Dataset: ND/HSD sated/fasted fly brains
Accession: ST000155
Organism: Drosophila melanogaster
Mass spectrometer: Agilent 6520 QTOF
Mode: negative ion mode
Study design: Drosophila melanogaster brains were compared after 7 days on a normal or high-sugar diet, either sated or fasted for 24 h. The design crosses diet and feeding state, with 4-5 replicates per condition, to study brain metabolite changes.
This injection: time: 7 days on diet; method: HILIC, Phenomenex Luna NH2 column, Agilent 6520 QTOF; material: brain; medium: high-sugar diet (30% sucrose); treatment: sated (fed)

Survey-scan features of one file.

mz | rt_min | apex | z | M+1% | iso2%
508.220 | 3.73 | 8.3e2 | - | - | -
653.488 | 3.75 | 1.7e3 | - | - | -
659.404 | 3.75 | 9.2e2 | - | - | -
654.500 | 3.75 | 8.4e2 | - | - | -
697.510 | 3.75 | 8.1e2 | - | - | -
437.259 | 3.75 | 7.5e2 | - | - | -
435.238 | 3.75 | 7.4e2 | - | - | -
535.412 | 3.75 | 7.2e2 | - | - | -
607.471 | 3.75 | 7.0e2 | - | - | -
285.099 | 3.76 | 1.5e3 | - | - | -
528.328 | 3.76 | 1.3e3 | - | - | -
346.144 | 3.78 | 2.0e3 | 1 | 30 | -
424.243 | 3.78 | 1.7e3 | - | - | -
653.298 | 3.78 | 1.6e3 | - | - | -
638.481 | 3.78 | 1.5e3 | 1 | 64 | 24
339.209 | 3.78 | 1.4e3 | - | - | -
704.558 | 3.78 | 1.4e3 | - | - | -
709.546 | 3.78 | 7.3e2 | - | - | -
479.482 | 3.80 | 2.6e3 | 1 | 46 | -
571.351 | 3.80 | 2.1e3 | 1 | 35 | -
623.466 | 3.81 | 2.4e3 | 1 | 39 | 44
659.247 | 3.81 | 1.5e3 | - | - | -
615.377 | 3.81 | 1.3e3 | 1 | 44 | -
668.495 | 3.81 | 8.4e2 | - | - | -
639.272 | 3.81 | 8.2e2 | - | - | -
729.354 | 3.83 | 8.4e2 | - | - | -
579.439 | 3.86 | 2.4e3 | 1 | 45 | -
744.538 | 3.86 | 2.2e3 | - | - | -
689.411 | 3.86 | 1.0e3 | - | - | -
660.247 | 3.86 | 9.1e2 | - | - | -
597.437 | 3.86 | 8.7e2 | - | - | -
609.453 | 3.86 | 8.1e2 | - | - | -
569.260 | 3.86 | 7.4e2 | - | - | -
481.159 | 3.86 | 7.0e2 | - | - | -
477.464 | 3.88 | 9.8e2 | - | - | -
437.434 | 3.90 | 2.5e3 | 1 | 41 | -
493.464 | 3.90 | 8.5e2 | - | - | -
563.447 | 3.90 | 8.2e2 | - | - | -
565.427 | 3.90 | 7.3e2 | - | - | -
519.419 | 3.91 | 8.1e2 | - | - | -
509.456 | 3.91 | 7.6e2 | - | - | -
535.415 | 3.93 | 2.6e3 | 1 | 37 | -
550.433 | 3.93 | 1.8e3 | - | - | -
717.515 | 3.93 | 1.5e3 | - | - | -
479.291 | 3.93 | 1.4e3 | - | - | -
689.421 | 3.93 | 1.1e3 | - | - | -
377.233 | 3.93 | 9.7e2 | - | - | -
495.442 | 3.93 | 9.3e2 | - | - | -
715.514 | 3.95 | 1.8e3 | - | - | -
645.389 | 3.95 | 1.7e3 | 1 | 39 | -
449.433 | 3.95 | 9.3e2 | - | - | -
242.077 | 3.96 | 1.4e3 | - | - | -
475.382 | 3.96 | 1.2e3 | - | - | -
368.979 | 3.96 | 9.9e2 | - | - | -
495.447 | 3.96 | 7.8e2 | - | - | -
733.450 | 3.96 | 7.2e2 | - | - | -
721.499 | 3.98 | 1.2e3 | - | - | -
413.243 | 3.98 | 9.8e2 | - | - | -
793.496 | 3.98 | 8.4e2 | - | - | -
281.258 | 3.98 | 7.3e2 | - | - | -
794.510 | 3.98 | 7.0e2 | - | - | -
465.436 | 4.00 | 2.1e3 | - | - | -
467.144 | 4.00 | 2.1e3 | 1 | 40 | -
521.397 | 4.00 | 9.8e2 | - | - | -
462.379 | 4.01 | 1.4e3 | - | - | -
500.294 | 4.01 | 1.0e3 | - | - | -
294.336 | 4.01 | 7.0e2 | - | - | -
587.347 | 4.03 | 1.6e3 | - | - | -
412.385 | 4.03 | 1.3e3 | - | - | -
477.368 | 4.03 | 1.2e3 | - | - | -
467.413 | 4.03 | 9.5e2 | - | - | -
631.373 | 4.03 | 9.4e2 | - | - | -
661.385 | 4.05 | 1.3e3 | 1 | 32 | -
492.385 | 4.05 | 8.7e2 | - | - | -
543.322 | 4.06 | 2.2e3 | 1 | 36 | -
617.356 | 4.06 | 1.9e3 | 1 | 32 | -
717.501 | 4.06 | 1.7e3 | - | - | -
705.419 | 4.06 | 8.4e2 | - | - | -
675.403 | 4.06 | 8.0e2 | - | - | -
176.983 | 4.08 | 1.3e3 | - | - | -
369.218 | 4.08 | 1.2e3 | - | - | -
481.427 | 4.08 | 1.2e3 | - | - | -
398.371 | 4.08 | 7.8e2 | - | - | -
465.429 | 4.10 | 1.9e3 | 1 | 41 | -
433.347 | 4.10 | 9.4e2 | - | - | -
569.405 | 4.10 | 8.8e2 | 1 | 41 | -
447.361 | 4.11 | 2.6e3 | 1 | 30 | -
573.332 | 4.11 | 2.5e3 | 1 | 35 | -
421.404 | 4.11 | 2.1e3 | 1 | 37 | -
199.169 | 4.11 | 9.9e2 | - | - | -
718.496 | 4.11 | 9.4e2 | - | - | -
192.903 | 4.11 | 9.2e2 | - | - | -
958.973 | 4.11 | 8.2e2 | - | - | -
233.043 | 4.11 | 6.8e2 | - | - | -
453.393 | 4.13 | 1.5e3 | - | - | -
513.163 | 4.13 | 1.4e3 | 1 | 28 | -
417.208 | 4.13 | 8.9e2 | - | - | -
453.132 | 4.13 | 7.5e2 | - | - | -
454.387 | 4.13 | 7.4e2 | - | - | -
349.205 | 4.15 | 2.3e3 | 1 | 28 | -
397.371 | 4.15 | 2.3e3 | - | - | -
285.047 | 4.15 | 9.0e2 | - | - | -
176.929 | 4.15 | 7.9e2 | - | - | -
660.512 | 4.15 | 6.9e2 | - | - | -
258.923 | 4.16 | 8.2e2 | - | - | -
113.024 | 4.18 | 1.3e3 | - | - | -
177.040 | 4.18 | 8.9e2 | - | - | -
156.950 | 4.18 | 8.4e2 | - | - | -
150.936 | 4.18 | 7.4e2 | - | - | -
212.913 | 4.18 | 7.2e2 | - | - | -
437.403 | 4.20 | 2.2e3 | 1 | 32 | -
59.014 | 4.20 | 2.0e3 | - | - | -
439.379 | 4.20 | 2.0e3 | - | - | -
121.029 | 4.20 | 1.3e3 | - | - | -
342.115 | 4.20 | 9.7e2 | - | - | -
363.219 | 4.20 | 7.1e2 | - | - | -
351.213 | 4.21 | 1.7e3 | - | - | -
285.101 | 4.21 | 1.7e3 | - | - | -
453.398 | 4.21 | 1.4e3 | - | - | -
193.054 | 4.21 | 1.4e3 | - | - | -
1015.983 | 4.21 | 1.3e3 | - | - | -
541.362 | 4.21 | 8.1e2 | - | - | -
744.537 | 4.23 | 2.0e3 | - | - | -
409.168 | 4.23 | 1.5e3 | 1 | 31 | -
89.025 | 4.23 | 9.9e2 | - | - | -
305.140 | 4.23 | 9.4e2 | - | - | -
285.042 | 4.23 | 8.4e2 | - | - | -
120.039 | 4.23 | 8.2e2 | - | - | -
403.334 | 4.23 | 7.9e2 | - | - | -
383.136 | 4.25 | 1.1e3 | - | - | -
342.197 | 4.25 | 8.4e2 | - | - | -
227.200 | 4.25 | 7.8e2 | - | - | -
613.315 | 4.25 | 7.7e2 | - | - | -
449.355 | 4.25 | 7.0e2 | - | - | -
338.204 | 4.26 | 1.3e3 | - | - | -
425.142 | 4.26 | 9.7e2 | - | - | -
233.044 | 4.26 | 8.8e2 | - | - | -
463.345 | 4.28 | 1.4e3 | - | - | -
443.150 | 4.28 | 8.7e2 | - | - | -
341.194 | 4.30 | 2.7e3 | - | - | -
423.158 | 4.30 | 8.7e2 | - | - | -
395.237 | 4.30 | 8.1e2 | - | - | -
393.173 | 4.30 | 7.4e2 | - | - | -
425.363 | 4.31 | 2.4e3 | - | - | -
409.164 | 4.31 | 2.1e3 | - | - | -
185.010 | 4.31 | 8.3e2 | - | - | -
426.357 | 4.31 | 8.1e2 | - | - | -
365.341 | 4.33 | 2.7e3 | - | - | -
501.149 | 4.33 | 1.6e3 | 1 | 24 | -
383.141 | 4.33 | 1.3e3 | - | - | -
577.126 | 4.33 | 8.9e2 | 1 | 47 | -
673.348 | 4.33 | 8.3e2 | - | - | -
365.178 | 4.35 | 1.6e3 | - | - | -
607.265 | 4.35 | 1.6e3 | 1 | 36 | -
355.322 | 4.35 | 1.4e3 | - | - | -
691.976 | 4.35 | 9.1e2 | - | - | -
399.113 | 4.35 | 7.1e2 | - | - | -
181.071 | 4.36 | 2.0e3 | - | - | -
409.377 | 4.36 | 1.7e3 | - | - | -
176.982 | 4.36 | 1.3e3 | - | - | -
659.342 | 4.36 | 7.2e2 | - | - | -
322.208 | 4.36 | 6.8e2 | - | - | -
477.165 | 4.38 | 2.4e3 | 1 | 34 | 27
281.255 | 4.38 | 8.6e2 | - | - | -
667.301 | 4.40 | 2.0e3 | 1 | 41 | 17
366.345 | 4.40 | 9.5e2 | - | - | -
396.150 | 4.40 | 8.2e2 | - | - | -
467.440 | 4.40 | 8.2e2 | - | - | -
645.329 | 4.41 | 9.3e2 | - | - | -
112.985 | 4.41 | 7.0e2 | - | - | -
351.162 | 4.43 | 1.5e3 | - | - | -
411.350 | 4.43 | 1.5e3 | - | - | -
369.126 | 4.43 | 1.3e3 | - | - | -
210.916 | 4.43 | 1.1e3 | - | - | -
197.026 | 4.43 | 9.4e2 | - | - | -
208.072 | 4.43 | 8.8e2 | - | - | -
292.889 | 4.43 | 8.4e2 | - | - | -
816.566 | 4.43 | 8.0e2 | - | - | -
306.206 | 4.43 | 7.3e2 | - | - | -
435.313 | 4.45 | 1.7e3 | - | - | -
251.134 | 4.45 | 1.2e3 | - | - | -
717.524 | 4.45 | 1.2e3 | - | - | -
393.168 | 4.45 | 9.2e2 | - | - | -
247.049 | 4.45 | 8.7e2 | - | - | -
258.923 | 4.45 | 8.5e2 | - | - | -
439.387 | 4.45 | 7.9e2 | - | - | -
429.138 | 4.45 | 7.8e2 | - | - | -
440.118 | 4.45 | 7.3e2 | - | - | -
295.172 | 4.46 | 1.3e3 | - | - | -
179.056 | 4.46 | 8.0e2 | - | - | -
397.334 | 4.48 | 2.1e3 | - | - | -
395.151 | 4.48 | 1.4e3 | - | - | -
326.311 | 4.48 | 1.3e3 | - | - | -
193.057 | 4.48 | 1.2e3 | - | - | -
381.364 | 4.50 | 1.7e3 | - | - | -
563.111 | 4.50 | 1.1e3 | - | - | -
744.553 | 4.51 | 2.0e3 | - | - | -
411.124 | 4.51 | 9.2e2 | - | - | -
338.199 | 4.51 | 6.9e2 | - | - | -
307.179 | 4.53 | 1.4e3 | - | - | -
